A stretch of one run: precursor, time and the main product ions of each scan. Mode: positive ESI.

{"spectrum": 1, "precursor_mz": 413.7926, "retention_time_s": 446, "x": [114.090,134.095,142.085,185.164,196.133,213.159,220.167,227.175,244.133,255.170,269.702,276.710,277.211,277.713,326.244,327.246,350.245,357.252,357.754,358.254,388.259,413.794], "relInt": [0.25,0.45,0.51,0.14,0.12,0.27,0.69,0.09,0.09,0.07,0.08,1.00,0.32,0.05,0.73,0.15,0.07,0.70,0.25,0.07,0.06,0.31]}

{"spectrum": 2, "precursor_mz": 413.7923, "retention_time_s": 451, "x": [114.090,134.095,142.085,143.088,185.164,196.133,213.159,219.160,220.167,227.176,244.133,255.170,275.702,276.710,277.211,326.243,327.247,340.259,356.244,357.251,357.753,413.793], "relInt": [0.54,0.45,1.00,0.09,0.09,0.12,0.27,0.07,0.41,0.15,0.08,0.12,0.12,0.66,0.18,0.43,0.12,0.12,0.08,0.47,0.19,0.23]}

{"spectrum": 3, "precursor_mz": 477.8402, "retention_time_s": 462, "x": [114.090,134.094,140.106,142.085,162.091,168.102,169.106,190.086,196.133,202.191,213.160,227.175,239.174,267.170,275.175,303.171,312.228,326.244,363.275,366.238,388.259,425.312], "relInt": [0.14,0.06,0.63,0.49,0.19,1.00,0.10,0.39,0.07,0.22,0.16,0.08,0.13,0.52,0.19,0.08,0.24,0.16,0.11,0.17,0.19,0.14]}

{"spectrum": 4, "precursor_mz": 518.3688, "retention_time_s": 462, "x": [114.091,131.116,134.095,142.085,185.165,190.085,213.159,227.174,292.200,312.228,312.730,313.231,326.244,368.771,369.271,369.774,411.295,416.769,449.312,449.814,450.315,506.355], "relInt": [0.15,0.19,0.28,0.67,0.22,0.15,0.39,0.15,0.22,0.73,0.35,0.17,0.49,1.00,0.65,0.22,0.31,0.17,0.70,0.72,0.23,0.29]}

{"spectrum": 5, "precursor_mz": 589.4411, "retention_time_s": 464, "x": [114.090,115.093,134.095,142.085,143.088,227.175,303.169,326.243,388.258,389.263,501.344], "relInt": [0.54,0.04,0.06,1.00,0.08,0.16,0.10,0.04,0.13,0.03,0.04]}

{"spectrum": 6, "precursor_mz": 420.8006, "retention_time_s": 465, "x": [114.090,115.093,134.095,142.085,143.088,149.022,196.133,220.167,227.175,244.133,255.171,256.173,276.710,283.717,284.219,326.242,340.260,357.254,357.750,364.260,364.760,420.801], "relInt": [0.57,0.03,0.12,1.00,0.08,0.09,0.06,0.03,0.21,0.11,0.19,0.04,0.04,0.14,0.05,0.04,0.27,0.04,0.03,0.18,0.09,0.08]}

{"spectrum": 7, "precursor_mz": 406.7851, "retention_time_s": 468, "x": [114.090,134.095,135.098,142.085,185.164,196.132,199.162,213.159,214.164,220.167,244.134,269.702,270.204,312.228,326.244,326.745,327.248,406.787], "relInt": [0.05,0.19,0.03,0.12,0.07,0.04,0.13,0.40,0.03,0.12,0.03,0.39,0.11,0.11,1.00,0.22,0.12,0.16]}

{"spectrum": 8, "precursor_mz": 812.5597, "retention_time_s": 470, "x": [114.090,142.086,185.164,190.086,196.133,213.159,227.177,244.133,275.175,295.202,312.226,326.243,327.246,374.246,425.311,439.328,440.333,487.327,488.331,538.393,651.480,812.561], "relInt": [0.14,0.27,0.07,0.07,0.14,0.26,0.09,0.30,0.07,0.09,0.08,1.00,0.20,0.07,0.16,0.52,0.12,0.24,0.06,0.06,0.06,0.38]}

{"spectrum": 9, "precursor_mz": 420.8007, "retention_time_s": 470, "x": [114.090,115.093,127.147,134.095,139.086,142.086,149.022,150.025,220.166,227.178,276.710,283.718,303.171,326.244,340.259,357.251,357.751,389.310,410.328,411.322,412.848,413.792], "relInt": [0.35,0.16,0.17,0.27,0.10,0.39,1.00,0.09,0.22,0.13,0.14,0.13,0.11,0.32,0.19,0.17,0.11,0.08,0.09,0.17,0.11,0.16]}

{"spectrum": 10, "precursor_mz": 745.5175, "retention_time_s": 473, "x": [114.090,115.093,142.085,143.088,196.133,227.176,228.178,255.170,340.259,341.263,453.343,454.347,614.432], "relInt": [0.44,0.03,1.00,0.10,0.09,0.18,0.04,0.27,0.45,0.10,0.60,0.15,0.04]}

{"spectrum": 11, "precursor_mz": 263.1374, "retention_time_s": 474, "x": [99.011,100.020,101.024,102.966,105.068,109.098,112.020,120.043,137.005,137.070,139.085,146.008,148.005,165.066,166.070,178.032,179.037,180.047,181.051,190.032,191.038,222.004], "relInt": [0.30,1.00,0.08,0.12,0.08,0.06,0.68,0.60,0.57,0.49,0.09,0.22,0.07,0.68,0.07,0.53,0.07,0.90,0.05,0.21,0.06,0.07]}

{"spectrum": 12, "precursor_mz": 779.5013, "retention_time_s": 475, "x": [114.089,124.080,133.085,142.085,154.084,168.105,197.128,199.120,211.141,233.165,259.148,326.242,344.182,367.271,374.245,375.248,409.293,439.329,487.332,488.331,694.434,777.977], "relInt": [0.52,0.20,0.38,1.00,0.20,0.19,0.26,0.19,0.23,0.22,0.22,0.50,0.26,0.18,0.92,0.31,0.36,0.26,0.61,0.27,0.25,0.18]}

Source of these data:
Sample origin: Xenorhabdus
Acquired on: impact
Preparation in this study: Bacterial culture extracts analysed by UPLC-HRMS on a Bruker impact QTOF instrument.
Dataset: Xenorhabdus Photorhabdus GoetheUni
